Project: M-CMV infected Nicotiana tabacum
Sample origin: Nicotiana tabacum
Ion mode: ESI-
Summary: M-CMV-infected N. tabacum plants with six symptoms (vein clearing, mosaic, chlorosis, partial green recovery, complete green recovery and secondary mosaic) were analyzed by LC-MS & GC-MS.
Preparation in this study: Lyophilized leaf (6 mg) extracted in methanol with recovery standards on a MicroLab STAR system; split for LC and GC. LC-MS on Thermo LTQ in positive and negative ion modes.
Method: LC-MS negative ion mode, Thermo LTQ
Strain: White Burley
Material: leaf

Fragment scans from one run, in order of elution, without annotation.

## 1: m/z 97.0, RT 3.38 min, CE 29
m/e,norm. int.
52.7,3
96.6,100

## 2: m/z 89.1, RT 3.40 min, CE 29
m/e,norm. int.
87.9,18
88.7,100

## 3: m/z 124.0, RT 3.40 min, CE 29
m/e,norm. int.
59.8,3
61.6,100
78.6,11
79.6,92
90.7,4
104.8,8
123.9,63

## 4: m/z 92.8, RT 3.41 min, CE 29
m/e,norm. int.
61.0,1
92.7,100

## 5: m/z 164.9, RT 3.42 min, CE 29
m/e,norm. int.
73.7,20
101.8,16
120.9,29
133.0,22
135.9,26
137.0,87
146.8,66
148.8,49
149.9,15
164.9,100

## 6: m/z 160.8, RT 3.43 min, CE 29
m/e,norm. int.
72.9,32
88.9,18
100.9,28
112.8,26
114.9,18
116.8,100
130.9,62
132.8,56
143.0,20
160.8,26

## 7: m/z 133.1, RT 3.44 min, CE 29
m/e,norm. int.
88.9,1
114.8,6
132.9,100

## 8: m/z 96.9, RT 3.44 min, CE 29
m/e,norm. int.
52.7,3
96.8,100

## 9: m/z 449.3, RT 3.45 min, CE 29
m/e,norm. int.
211.1,3
238.9,20
240.9,100
241.9,7
257.0,68
258.1,4
259.0,3

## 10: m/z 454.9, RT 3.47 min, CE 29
m/e,norm. int.
200.3,25
240.9,22
308.4,24
391.3,30
392.3,50
410.5,100
420.8,21
431.5,54
437.4,23
440.5,31

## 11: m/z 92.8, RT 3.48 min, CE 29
m/e,norm. int.
61.9,1
73.9,1
90.0,1
92.8,100

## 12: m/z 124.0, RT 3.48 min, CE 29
m/e,norm. int.
59.8,5
61.7,100
78.0,2
79.6,89
90.9,5
91.9,2
96.8,3
104.8,8
123.9,64

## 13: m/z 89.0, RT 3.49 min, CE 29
m/e,norm. int.
87.9,19
88.9,100

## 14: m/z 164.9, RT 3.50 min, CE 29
m/e,norm. int.
73.8,22
74.9,21
102.0,16
120.9,21
132.9,24
135.8,27
136.8,100
146.9,78
148.9,40
164.9,42

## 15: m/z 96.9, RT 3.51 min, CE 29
m/e,norm. int.
52.7,3
96.7,100

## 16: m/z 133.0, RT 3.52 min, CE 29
m/e,norm. int.
114.7,5
132.9,100

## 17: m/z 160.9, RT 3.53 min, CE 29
m/e,norm. int.
72.9,25
88.8,14
96.7,10
100.8,23
112.8,16
116.7,100
131.0,41
132.9,43
142.8,14
160.8,21

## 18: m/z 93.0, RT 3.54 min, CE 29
m/e,norm. int.
91.8,12
92.7,100

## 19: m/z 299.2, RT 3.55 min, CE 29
m/e,norm. int.
143.0,34
148.9,24
155.0,17
181.0,35
182.9,91
201.0,100
211.0,18
219.1,30
263.2,62
281.2,45

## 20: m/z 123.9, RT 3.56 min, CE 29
m/e,norm. int.
59.7,5
61.8,100
79.6,93
90.7,3
91.9,3
104.0,2
105.0,12
123.9,55

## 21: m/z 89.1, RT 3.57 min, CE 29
m/e,norm. int.
74.9,1
88.8,100

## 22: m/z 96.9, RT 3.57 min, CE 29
m/e,norm. int.
52.7,2
96.8,100

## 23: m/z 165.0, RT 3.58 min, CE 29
m/e,norm. int.
73.8,24
92.9,19
101.8,16
120.9,24
132.9,26
136.1,39
136.9,75
147.0,100
148.8,62
165.0,42

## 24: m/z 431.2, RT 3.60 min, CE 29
m/e,norm. int.
125.0,6
186.9,86
188.0,9
261.1,100
262.2,13
412.2,3
413.2,3

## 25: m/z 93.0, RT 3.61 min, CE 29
m/e,norm. int.
60.9,1
92.8,100

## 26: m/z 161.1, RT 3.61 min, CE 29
m/e,norm. int.
72.8,30
88.9,16
96.8,18
100.7,33
112.8,27
116.8,100
130.9,54
132.9,52
142.8,20
161.0,26

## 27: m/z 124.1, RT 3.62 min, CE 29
m/e,norm. int.
59.8,3
61.7,100
77.3,2
79.6,84
90.8,4
96.8,6
104.3,3
104.9,10
123.9,74

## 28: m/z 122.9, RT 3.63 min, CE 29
m/e,norm. int.
58.7,3
59.8,3
77.8,3
79.9,1
90.7,2
103.9,1
104.9,4
122.9,100

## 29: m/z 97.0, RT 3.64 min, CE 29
m/e,norm. int.
52.8,4
96.7,100

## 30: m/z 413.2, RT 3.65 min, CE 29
m/e,norm. int.
353.3,100
